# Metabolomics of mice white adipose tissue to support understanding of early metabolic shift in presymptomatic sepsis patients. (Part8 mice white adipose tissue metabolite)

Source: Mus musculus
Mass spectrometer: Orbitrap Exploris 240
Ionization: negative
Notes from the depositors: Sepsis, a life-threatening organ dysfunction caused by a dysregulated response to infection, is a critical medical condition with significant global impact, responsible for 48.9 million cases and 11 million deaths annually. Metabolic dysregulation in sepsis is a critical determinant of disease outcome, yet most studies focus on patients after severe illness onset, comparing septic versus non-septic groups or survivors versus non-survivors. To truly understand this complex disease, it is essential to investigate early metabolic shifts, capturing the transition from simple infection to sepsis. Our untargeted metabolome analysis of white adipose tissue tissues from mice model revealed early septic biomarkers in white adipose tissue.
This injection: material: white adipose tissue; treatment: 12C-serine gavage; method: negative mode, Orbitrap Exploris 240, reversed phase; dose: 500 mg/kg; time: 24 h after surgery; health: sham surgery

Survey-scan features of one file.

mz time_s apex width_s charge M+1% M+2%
218.866 85 3.1e4 4 - - -
228.895 85 3.0e4 3 - - -
343.995 86 8.1e4 17 - - -
253.843 86 6.4e4 3 - - -
221.860 86 3.4e4 3 - - -
554.720 86 3.1e4 11 - - -
234.761 86 3.0e4 9 - - -
565.048 90 4.9e4 4 1 21 -
216.870 90 3.1e4 13 - - -
238.875 92 1.5e5 22 - - -
133.907 92 1.2e5 23 - - -
125.899 92 7.2e4 6 - - -
85.946 92 6.7e4 4 - - -
220.909 92 6.4e4 20 - - -
297.955 92 5.6e4 4 - - -
210.879 92 5.1e4 6 - - -
344.866 93 1.4e5 23 - - -
248.904 93 1.4e5 3 - - -
162.893 93 1.3e5 6 - - -
303.913 93 1.1e5 3 - - -
154.947 93 1.1e5 35 - - -
159.894 93 8.7e4 4 - - -
160.893 93 8.6e4 4 - - -
461.795 93 8.6e4 19 1 27 90
352.854 93 8.5e4 18 - - -
315.864 93 8.3e4 3 - - -
252.916 93 8.2e4 3 - - -
130.062 93 7.6e4 2 - - -
156.895 93 7.6e4 3 - - -
196.941 93 6.9e4 37 - - -
164.895 93 6.4e4 3 - - -
158.893 93 6.2e4 4 - - -
158.908 93 5.9e4 10 - - -
190.888 93 5.9e4 4 - - -
199.936 93 4.9e4 4 - - -
161.894 93 4.8e4 4 - - -
161.926 93 4.4e4 5 - - -
346.865 93 4.3e4 38 - - -
188.888 93 3.7e4 4 - - -
184.890 93 3.5e4 3 - - -
295.882 93 3.3e4 22 - - -
187.889 93 3.2e4 3 - - -
89.941 93 3.1e4 4 - - -
181.907 93 3.1e4 4 - - -
142.947 93 3.1e4 7 - - -
208.934 93 3.0e4 4 - - -
87.009 93 3.0e4 20 - - -
88.933 93 2.7e4 3 - - -
289.937 93 1.3e5 3 - - -
279.908 93 1.2e5 4 - - -
325.914 93 1.1e5 4 - - -
317.881 93 9.6e4 4 - - -
335.942 93 6.9e4 3 - - -
173.009 93 6.1e4 3 - - -
254.016 93 5.4e4 2 - - -
228.994 93 5.3e4 3 - - -
99.009 93 5.2e4 3 - - -
191.020 93 3.6e4 4 - - -
129.019 93 3.4e4 4 - - -
435.867 93 3.2e4 2 - - -
203.906 93 3.1e4 9 - - -
112.988 93 2.8e4 6 - - -
126.905 94 3.0e4 12 - - -
281.905 94 2.7e4 3 - - -
606.075 96 7.2e4 7 1 23 -
213.873 102 1.3e5 22 - - -
293.885 102 1.1e5 13 - - -
173.926 102 1.1e5 6 - - -
165.844 102 8.3e4 14 - - -
119.908 102 7.4e4 3 - - -
283.856 102 7.1e4 13 - - -
85.947 102 7.0e4 8 - - -
242.887 102 6.3e4 30 - - -
130.936 102 3.3e4 6 - - -
255.861 102 3.1e4 13 - - -
99.926 102 2.8e4 3 - - -
143.884 104 8.9e4 14 - - -
265.890 104 8.1e4 13 - - -
500.785 104 3.1e4 35 - - -
151.897 104 2.8e4 26 - - -
656.715 107 7.8e4 38 - - -
246.965 107 3.6e4 41 - - -
611.718 107 3.2e4 41 - - -
334.863 107 3.2e4 17 - - -
153.900 108 4.8e4 17 - - -
484.789 108 3.5e4 41 - - -
453.786 109 7.0e4 40 - - -
328.828 109 4.2e4 20 - - -
322.045 109 4.2e4 3 - - -
416.797 109 3.9e4 11 - - -
193.877 109 4.3e4 18 - - -
318.798 109 2.7e4 12 - - -
326.830 110 1.1e5 17 - - -
248.887 110 4.2e4 16 - - -
149.887 110 3.5e4 17 - - -
189.858 111 6.0e4 16 - - -
187.861 111 8.6e4 16 - - -
183.848 111 6.2e4 16 - - -
275.880 111 4.9e4 51 - - -
238.858 111 4.1e4 16 - - -
297.827 111 3.7e4 41 - - -
240.855 111 3.1e4 16 - - -
203.906 111 3.0e4 15 - - -
240.872 112 4.7e4 40 - - -
323.029 113 1.1e5 3 - - -
221.947 114 5.2e4 37 - - -
210.885 114 4.9e4 21 - - -
126.881 114 1.5e5 17 - - -
185.845 114 4.3e4 18 - - -
482.790 114 4.1e4 18 - - -
316.801 114 4.0e4 16 - - -
228.846 116 8.4e4 30 - - -
230.843 116 5.5e4 15 - - -
231.871 117 8.4e4 50 - - -
317.937 118 2.8e4 3 - - -
285.853 120 4.6e4 10 - - -
119.908 122 1.1e5 3 - - -
203.844 122 4.7e4 10 - - -
101.934 122 4.6e4 7 - - -
177.845 122 4.5e4 6 - - -
163.897 122 4.4e4 4 - - -
115.921 122 4.3e4 6 - - -
191.867 122 3.8e4 13 - - -
211.918 122 3.4e4 29 - - -
134.895 122 3.3e4 7 - - -
223.918 125 1.4e5 5 - - -
262.909 125 9.1e4 4 - - -
187.042 125 8.8e4 3 - - -
379.877 125 8.6e4 5 1 12 37
369.848 125 6.6e4 6 - - -
173.962 125 6.6e4 5 - - -
346.880 125 6.6e4 4 - - -
260.909 125 6.5e4 4 - - -
334.880 125 6.0e4 5 - - -
178.920 125 5.1e4 5 - - -
189.957 125 4.7e4 5 - - -
188.949 125 4.5e4 5 - - -
227.937 125 4.2e4 3 - - -
171.896 125 4.1e4 5 - - -
229.952 125 3.6e4 3 - - -
258.909 125 3.1e4 3 - - -
377.898 125 3.0e4 3 - - -
144.959 125 2.9e4 5 - - -
215.886 126 1.4e5 5 - - -
233.947 126 1.1e5 5 - - -
201.957 126 8.5e4 4 - - -
259.910 126 7.0e4 5 - - -
169.899 126 6.2e4 4 - - -
422.896 126 5.8e4 3 - - -
256.911 126 5.6e4 5 - - -
157.968 126 5.1e4 5 - - -
179.928 126 5.1e4 5 - - -
225.915 126 4.4e4 5 - - -
412.868 126 4.1e4 3 - - -
537.809 126 3.6e4 4 - - -
264.912 126 3.5e4 3 - - -
350.875 126 3.3e4 5 - - -
336.880 126 2.8e4 5 - - -
261.910 126 2.7e4 4 - - -
119.908 129 5.0e4 5 - - -
163.897 129 3.4e4 4 - - -
216.870 136 3.4e4 9 - - -
228.846 140 7.4e4 78 - - -
230.843 140 4.6e4 83 - - -
285.853 140 4.2e4 47 - - -
218.867 140 3.3e4 55 - - -
216.871 140 3.3e4 11 - - -
85.947 142 7.3e4 9 - - -
177.845 142 3.8e4 34 - - -
217.871 142 2.8e4 23 - - -
213.873 143 1.2e5 110 - - -
119.908 143 5.0e4 6 - - -
173.876 143 3.3e4 51 - - -
267.887 143 3.1e4 24 - - -
306.077 148 1.0e5 4 - - -
187.861 148 6.2e4 8 - - -
183.848 148 4.6e4 7 - - -
189.858 149 4.3e4 8 - - -
179.842 152 3.5e4 48 - - -
255.861 152 2.8e4 12 - - -
197.808 152 1.1e5 48 - - -
195.811 152 9.0e4 31 - - -
165.844 152 8.3e4 83 - - -
145.881 152 6.5e4 109 - - -
203.844 152 3.2e4 46 - - -
173.926 153 1.4e5 5 - - -
238.875 153 1.4e5 111 - - -
144.923 153 1.3e5 4 - - -
119.908 153 1.1e5 3 - - -
283.856 153 6.7e4 78 - - -
210.879 153 6.6e4 46 - - -
199.805 153 5.8e4 28 - - -
101.934 153 5.7e4 3 - - -
240.872 153 5.0e4 111 - - -
163.897 153 4.5e4 5 - - -
130.936 153 3.8e4 4 - - -
99.926 153 3.7e4 3 - - -
134.895 153 3.6e4 4 - - -
133.907 157 1.1e5 46 - - -
128.035 157 4.0e4 6 - - -
262.929 157 3.9e4 4 - - -
191.867 157 3.2e4 55 - - -
102.934 157 7.3e4 10 - - -
554.720 159 2.9e4 10 - - -
646.686 161 3.0e4 28 - - -
155.910 162 6.6e4 113 - - -
123.878 163 1.1e5 108 - - -
293.885 163 1.1e5 108 - - -
265.890 163 8.6e4 112 - - -
242.887 163 7.2e4 111 - - -
119.908 163 5.1e4 5 - - -
232.859 164 2.7e4 39 - - -
123.902 169 1.5e5 5 - - -
157.863 169 5.1e4 111 - - -
257.857 172 3.4e4 91 - - -
102.934 173 8.0e4 10 - - -
123.902 175 1.4e5 9 - - -
656.715 182 1.2e5 86 - - -
611.718 182 5.1e4 67 - - -
169.907 183 6.5e4 113 - - -
455.787 183 3.9e4 110 1 32 -
455.758 183 3.4e4 113 1 38 -
218.868 183 2.7e4 17 - - -
189.871 184 1.3e5 112 - - -
119.907 184 4.1e4 3 - - -
133.907 186 8.1e4 4 - - -
498.785 187 5.6e4 112 - - -
654.720 192 3.4e4 68 - - -
102.934 192 6.8e4 7 - - -
466.792 192 3.8e4 69 - - -
509.797 193 2.8e4 50 - - -
216.871 194 3.9e4 33 - - -
133.907 195 1.0e5 10 - - -
309.856 195 4.9e4 113 - - -
117.936 195 3.9e4 99 - - -
159.860 195 3.9e4 79 - - -
500.785 197 5.6e4 88 - - -
244.884 197 3.1e4 111 - - -
484.790 198 4.5e4 93 - - -
599.718 198 3.0e4 51 - - -
295.882 201 3.4e4 51 - - -
85.947 203 9.5e4 11 - - -
119.907 203 9.0e4 5 - - -
102.934 203 9.0e4 24 - - -
163.897 203 4.0e4 7 - - -
101.934 203 3.7e4 11 - - -
99.926 203 3.3e4 8 - - -
134.895 203 3.3e4 4 - - -
115.921 203 2.9e4 14 - - -
104.929 204 3.6e4 147 - - -
556.719 205 2.8e4 19 - - -
226.900 207 7.0e4 112 - - -
453.786 211 7.9e4 110 - - -
216.871 211 3.6e4 14 - - -
143.884 216 9.7e4 112 - - -
205.936 216 4.7e4 131 - - -
275.919 222 8.6e4 112 - - -
119.908 222 4.8e4 6 - - -
102.934 222 8.3e4 84 - - -
216.870 222 3.6e4 20 - - -
117.929 223 4.0e4 91 - - -
165.005 225 4.5e4 4 - - -
252.916 228 8.7e4 112 - - -
303.893 230 3.5e4 7 - - -
171.879 231 4.9e4 111 - - -
216.871 231 3.1e4 13 - - -
313.922 231 2.7e4 5 - - -
303.913 232 7.4e4 112 - - -
119.907 232 3.5e4 4 - - -
657.717 235 4.0e4 66 - - -
195.907 236 4.2e4 20 - - -
248.904 237 9.3e4 112 - - -
123.878 237 8.0e4 4 - - -
224.921 237 3.1e4 71 - - -
203.889 239 3.6e4 10 - - -
751.867 239 3.0e4 3 - - -
606.944 239 1.4e5 7 1 26 -
399.065 239 1.3e5 7 1 15 -
298.050 239 8.2e4 5 - - -
274.859 239 8.0e4 109 - - -
187.861 239 7.1e4 8 - - -
229.937 239 4.9e4 8 - - -
548.939 239 4.6e4 7 - - -
302.989 239 4.3e4 5 - - -
163.929 239 3.9e4 8 - - -
157.931 239 3.9e4 8 - - -
589.942 239 3.3e4 5 - - -
185.845 239 3.2e4 8 - - -
305.870 239 3.2e4 23 - - -
309.070 239 3.1e4 5 - - -
283.077 240 1.4e5 5 - - -
378.229 240 1.3e5 4 1 16 -
265.015 240 1.2e5 5 - - -
432.011 240 9.3e4 5 - - -
164.836 240 6.8e4 8 - - -
416.201 240 6.1e4 3 - - -
397.214 240 5.6e4 3 - - -
233.051 240 5.3e4 4 - - -
397.277 240 4.8e4 3 - - -
268.020 240 4.7e4 4 - - -
589.370 240 4.7e4 3 - - -
230.047 240 4.1e4 5 - - -
434.011 240 4.1e4 5 - - -
344.039 240 4.0e4 5 - - -
143.952 240 4.0e4 8 - - -
327.084 240 3.8e4 5 - - -
89.941 240 3.6e4 7 - - -
303.071 240 3.5e4 4 - - -
527.163 240 3.5e4 5 - - -
140.150 240 3.4e4 5 - - -
393.202 240 3.4e4 3 - - -
258.085 240 3.4e4 5 - - -
577.942 240 3.2e4 6 - - -
443.220 240 3.2e4 3 - - -
239.087 240 2.8e4 3 - - -
440.019 240 2.8e4 6 - - -
604.949 240 2.7e4 5 - - -
448.212 241 1.4e5 4 1 22 -
231.054 241 1.4e5 5 - - -
277.041 241 1.4e5 5 - - -
520.375 241 1.3e5 3 - - -
278.049 241 1.0e5 4 - - -
475.376 241 9.4e4 3 - - -
424.235 241 9.0e4 3 - - -
403.008 241 8.4e4 6 - - -
335.228 241 7.8e4 3 - - -
266.023 241 7.7e4 4 - - -
240.076 241 7.0e4 4 - - -
702.097 241 7.0e4 5 1 41 -
354.068 241 6.7e4 5 - - -
302.063 241 6.6e4 5 - - -
267.012 241 6.4e4 7 - - -
146.931 241 5.7e4 46 - - -
326.206 241 5.5e4 4 - - -
369.189 241 5.4e4 3 - - -
87.925 241 4.8e4 15 - - -
447.206 241 4.8e4 4 - - -
300.992 241 4.8e4 6 - - -
299.058 241 4.7e4 4 - - -
185.947 241 3.9e4 8 - - -
543.157 241 3.9e4 5 - - -
398.005 241 3.9e4 5 - - -
383.232 241 3.8e4 3 - - -
256.119 241 3.6e4 5 - - -
638.310 241 3.1e4 3 - - -
377.223 241 3.1e4 3 - - -
335.055 241 3.0e4 4 - - -
227.067 241 2.9e4 3 - - -
242.091 241 2.8e4 5 - - -
378.212 241 9.3e4 3 - - -
493.211 241 9.2e4 5 - - -
343.031 241 7.0e4 7 - - -
103.920 241 6.4e4 84 - - -
424.217 241 5.8e4 3 - - -
213.918 241 5.8e4 8 - - -
484.189 241 4.2e4 4 - - -
443.005 241 4.2e4 4 - - -
106.944 241 3.6e4 21 - - -
273.048 241 3.4e4 5 - - -
442.016 241 3.4e4 5 - - -
560.939 241 3.2e4 5 - - -
605.938 241 3.0e4 5 - - -
88.933 241 2.8e4 41 - - -
138.907 242 7.2e4 11 - - -
158.908 242 6.9e4 20 - - -
339.838 242 6.8e4 7 - - -
274.038 242 6.2e4 5 - - -
330.072 242 5.2e4 5 - - -
352.054 242 4.1e4 4 - - -
320.864 242 3.6e4 16 - - -
149.887 242 3.5e4 8 - - -
283.060 242 3.4e4 5 - - -
398.059 242 2.9e4 5 - - -
128.878 243 1.1e5 8 - - -
343.995 243 9.7e4 28 - - -
197.890 243 5.7e4 9 - - -
98.907 243 5.6e4 13 - - -
153.900 243 5.3e4 9 - - -
189.858 243 5.1e4 8 - - -
193.877 243 4.1e4 8 - - -
92.920 243 4.0e4 8 - - -
238.858 243 3.8e4 4 - - -
145.941 243 4.9e4 6 - - -
248.887 243 4.6e4 8 - - -
183.848 243 4.1e4 11 - - -
145.881 245 5.1e4 17 - - -
511.793 247 1.5e5 63 - - -
161.926 247 3.1e4 34 - - -
654.720 247 2.7e4 31 - - -
656.715 248 1.4e5 11 - - -
465.787 248 1.2e5 61 - - -
498.785 248 6.9e4 31 - - -
210.879 248 5.3e4 13 - - -
155.910 248 5.3e4 17 - - -
171.879 248 4.5e4 14 - - -
151.897 248 3.5e4 16 - - -
93.909 248 3.2e4 14 - - -
153.913 249 1.4e5 17 - - -
133.907 249 1.2e5 13 - - -
248.904 249 1.2e5 27 - - -
